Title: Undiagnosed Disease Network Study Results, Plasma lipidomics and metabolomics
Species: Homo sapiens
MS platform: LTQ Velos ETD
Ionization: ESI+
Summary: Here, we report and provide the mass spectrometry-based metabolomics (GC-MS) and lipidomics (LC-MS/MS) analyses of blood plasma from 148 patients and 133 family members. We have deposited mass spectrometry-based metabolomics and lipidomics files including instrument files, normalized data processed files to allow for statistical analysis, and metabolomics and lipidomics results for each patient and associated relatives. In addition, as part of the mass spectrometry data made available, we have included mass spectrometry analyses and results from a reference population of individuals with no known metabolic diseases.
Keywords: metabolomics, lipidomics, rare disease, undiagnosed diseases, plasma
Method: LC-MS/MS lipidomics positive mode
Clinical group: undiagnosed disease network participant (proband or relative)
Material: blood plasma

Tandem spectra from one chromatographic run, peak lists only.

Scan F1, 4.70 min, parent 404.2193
strong (>30%): 237.910 247.905 354.923
medium (5-30%): 164.931 316.017 336.914 364.922 381.078 382.073 386.317

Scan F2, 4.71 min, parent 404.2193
strong (>30%): 385.360 386.270 387.136
medium (5-30%): 307.102 319.234 341.277 346.122 364.146 369.376 376.952

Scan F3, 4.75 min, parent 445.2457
strong (>30%): 385.231 409.297 427.321 429.118
medium (5-30%): 202.189 315.122 329.175 387.066 391.212 413.278

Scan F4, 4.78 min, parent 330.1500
strong (>30%): 207.093
medium (5-30%): 174.969 185.964 268.229 269.191 272.094 275.076 311.193 312.213 313.107

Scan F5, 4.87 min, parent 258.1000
strong (>30%): 240.143 241.165
medium (5-30%): 141.162 180.089 197.826 199.065 211.964 223.213 229.832 238.915

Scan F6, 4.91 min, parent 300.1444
strong (>30%): 240.056 282.263 283.120
medium (5-30%): 90.001 237.082 239.059 240.895 258.112 264.221 268.039

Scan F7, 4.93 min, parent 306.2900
strong (>30%): 207.249 238.092 278.950 288.005 288.991
medium (5-30%): 124.986 242.229 247.883 262.152 271.081

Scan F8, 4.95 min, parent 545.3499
strong (>30%): 96.081
medium (5-30%): 97.084 209.081 318.035 485.110
weak (<5%): 220.078 277.951 325.813 377.194 496.453

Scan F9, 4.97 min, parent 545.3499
strong (>30%): 485.188 527.293 528.319
medium (5-30%): 339.050 446.945 450.230 486.367 487.215 502.772 509.129

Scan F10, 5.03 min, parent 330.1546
strong (>30%): 185.980 207.078 268.298
medium (5-30%): 145.062 258.201 269.267 295.028 302.735 312.256 313.241

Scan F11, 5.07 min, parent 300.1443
strong (>30%): 239.882 240.965 260.011 282.198 283.146 300.147
medium (5-30%): 90.032 164.988 167.926 243.947

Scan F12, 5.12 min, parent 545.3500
strong (>30%): 527.168
medium (5-30%): 394.019 447.239 485.169 486.744 501.174 520.683 528.238 538.997 545.355

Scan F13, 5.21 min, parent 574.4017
strong (>30%): 477.144 487.263 489.190 515.001 538.553 547.099 555.540 556.406 557.310 565.215

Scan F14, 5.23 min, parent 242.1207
strong (>30%): 224.121 225.146
medium (5-30%): 142.171 171.142 172.168 182.050 184.983 196.130 200.186 201.064

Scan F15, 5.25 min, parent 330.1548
strong (>30%): 185.979 207.066 268.167
medium (5-30%): 269.208 270.320 272.095 295.353 311.249 312.165 313.177

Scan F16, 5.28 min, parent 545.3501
strong (>30%): 357.153 410.293 483.446 485.004 492.429 507.187 509.019 513.558 517.939 527.393

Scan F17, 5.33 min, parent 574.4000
strong (>30%): 407.790 417.787
medium (5-30%): 130.935 220.979 226.867 242.952 285.791 318.858 342.984 395.475

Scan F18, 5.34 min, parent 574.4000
strong (>30%): 538.336 539.385 555.404 556.378 557.335
medium (5-30%): 459.368 487.211 489.057 515.235 519.448

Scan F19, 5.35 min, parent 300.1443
strong (>30%): 282.145 283.128
medium (5-30%): 239.990 241.227 243.987 254.124 257.031 258.039 259.028 281.117

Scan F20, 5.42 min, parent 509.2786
strong (>30%): 453.174
medium (5-30%): 339.210 449.206 454.145 473.342 490.175 491.343 492.357
weak (<5%): 227.134

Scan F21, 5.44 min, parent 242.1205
strong (>30%): 182.151 224.198 225.042
medium (5-30%): 140.127 142.093 183.105 200.970 201.888 206.115 214.203

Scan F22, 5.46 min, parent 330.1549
strong (>30%): 207.005 268.231
medium (5-30%): 145.111 186.009 255.165 272.183 302.880 311.341 312.286 313.192

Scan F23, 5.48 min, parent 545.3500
strong (>30%): 489.371 491.593 527.498
medium (5-30%): 209.028 253.306 357.303 385.673 510.533 518.010 526.766

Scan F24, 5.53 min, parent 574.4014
strong (>30%): 90.867 95.014 228.138 320.240 407.788 417.783 420.706

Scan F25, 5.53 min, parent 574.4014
strong (>30%): 555.485 556.480 557.378 574.406
medium (5-30%): 486.115 487.278 511.013 537.320 539.419 565.686

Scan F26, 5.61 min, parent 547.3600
strong (>30%): 133.086 265.988 284.871 306.851
medium (5-30%): 90.013 141.158 210.252 227.927 359.182 450.518

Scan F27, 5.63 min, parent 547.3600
strong (>30%): 487.295 528.821 529.455 530.349
medium (5-30%): 449.209 488.228 489.264 511.233 538.366 547.365

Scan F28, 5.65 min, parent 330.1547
strong (>30%): 207.092 268.233
medium (5-30%): 186.068 209.215 269.314 270.201 272.116 295.110 312.189 313.187

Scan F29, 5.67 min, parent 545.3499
strong (>30%): 208.815 369.266 457.296 485.206 487.078 509.231 527.246 528.324
medium (5-30%): 183.106 387.393

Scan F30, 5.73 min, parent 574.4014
strong (>30%): 487.225 555.468 556.497
medium (5-30%): 444.272 477.235 489.151 515.320 539.319 547.691 557.452

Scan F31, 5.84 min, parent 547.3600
strong (>30%): 487.186 529.342 530.337 538.554
medium (5-30%): 473.260 479.213 488.212 489.270 511.370 512.181

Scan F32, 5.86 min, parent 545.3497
strong (>30%): 343.157 484.123 485.103 501.029 509.295 527.352 528.253
medium (5-30%): 362.433 411.122 486.547

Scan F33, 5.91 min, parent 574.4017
strong (>30%): 555.356 556.277 557.307
medium (5-30%): 338.208 476.873 487.267 488.265 489.129 511.140 543.953

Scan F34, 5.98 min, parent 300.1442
strong (>30%): 167.979 283.241
medium (5-30%): 186.982 199.131 200.089 254.196 258.224 264.294 265.302 281.689

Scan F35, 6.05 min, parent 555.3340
strong (>30%): 537.277
medium (5-30%): 211.044 411.327 457.087 471.224 492.919 497.274 519.306 538.314 546.879

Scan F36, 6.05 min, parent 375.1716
strong (>30%): 263.047 319.110 375.173

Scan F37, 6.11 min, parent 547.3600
strong (>30%): 479.200 529.328 530.353
medium (5-30%): 449.028 487.134 488.277 511.273 515.115 528.500 538.323

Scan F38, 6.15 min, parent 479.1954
strong (>30%): 423.068 447.104
medium (5-30%): 339.114 369.118
weak (<5%): 367.076 391.051 461.207

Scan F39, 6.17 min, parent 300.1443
strong (>30%): 282.226 283.163
medium (5-30%): 143.924 168.016 183.073 236.073 238.251 257.990 259.194 264.163

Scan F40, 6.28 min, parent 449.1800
strong (>30%): 242.970 417.096
medium (5-30%): 146.951
weak (<5%): 164.949 393.080 431.292

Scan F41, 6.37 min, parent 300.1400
strong (>30%): 283.214
medium (5-30%): 92.040 168.992 187.916 200.012 223.207 227.084 254.130 264.256 274.165

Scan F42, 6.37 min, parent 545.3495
strong (>30%): 184.073
medium (5-30%): 104.107 185.077

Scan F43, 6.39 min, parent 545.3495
strong (>30%): 183.963 527.295
medium (5-30%): 185.097 485.230 487.157 526.326 528.440
weak (<5%): 357.144 491.445 509.347

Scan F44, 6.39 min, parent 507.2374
strong (>30%): 104.107 146.982 184.074 365.199 371.164 405.305
medium (5-30%): 361.273 445.331 489.324 496.408

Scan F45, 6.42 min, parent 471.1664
strong (>30%): 434.364 435.417 452.368 453.339 462.074
medium (5-30%): 353.268 416.382 424.395 425.429 454.305

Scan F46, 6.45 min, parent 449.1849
strong (>30%): 243.001 417.148
medium (5-30%): 146.967
weak (<5%): 164.971

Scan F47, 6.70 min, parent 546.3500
strong (>30%): 104.107 184.073 185.077 546.346
medium (5-30%): 105.110 186.078 528.335

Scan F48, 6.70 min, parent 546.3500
strong (>30%): 184.039 527.382 528.343
medium (5-30%): 185.025 186.015 529.349
weak (<5%): 526.363

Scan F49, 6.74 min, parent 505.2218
strong (>30%): 104.107 146.982 195.003 385.274 407.254 425.268 445.225 445.276 446.235 487.218

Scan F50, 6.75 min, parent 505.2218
strong (>30%): 445.295 487.309
medium (5-30%): 407.272 444.263 446.257 468.320 469.414 486.419 488.237
weak (<5%): 364.302

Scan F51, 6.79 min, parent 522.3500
strong (>30%): 104.107 184.073 185.077
medium (5-30%): 105.110 186.078 504.335 522.346

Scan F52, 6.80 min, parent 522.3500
strong (>30%): 503.296 504.278
medium (5-30%): 183.999 185.001 185.993
weak (<5%): 502.293

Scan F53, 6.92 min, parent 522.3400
strong (>30%): 104.107 184.073 185.077
medium (5-30%): 105.110 186.078 504.335 522.346

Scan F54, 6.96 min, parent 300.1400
strong (>30%): 282.169 283.216
medium (5-30%): 127.033 136.835 146.085 239.181 241.054 242.233 254.036 256.246

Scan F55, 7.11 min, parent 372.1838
strong (>30%): 268.307 312.346 313.207 354.368 355.231 356.083
medium (5-30%): 186.162 283.319 314.336 353.365

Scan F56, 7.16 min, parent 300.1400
strong (>30%): 264.169 282.268 283.140
medium (5-30%): 123.108 125.031 244.046 261.973 265.279 269.109 273.201

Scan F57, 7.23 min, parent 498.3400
strong (>30%): 184.073 185.077 186.078
medium (5-30%): 498.344
weak (<5%): 104.107 480.336

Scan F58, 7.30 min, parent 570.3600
strong (>30%): 552.308
medium (5-30%): 184.030 371.189 510.247 511.312 553.364

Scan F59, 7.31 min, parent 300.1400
strong (>30%): 282.160 283.152 283.947
medium (5-30%): 139.081 227.232 237.121 241.229 254.157 265.108 275.888

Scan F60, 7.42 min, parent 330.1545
strong (>30%): 207.079
medium (5-30%): 145.100 185.956 254.184 269.244 270.149 272.225 311.387 312.138 313.207
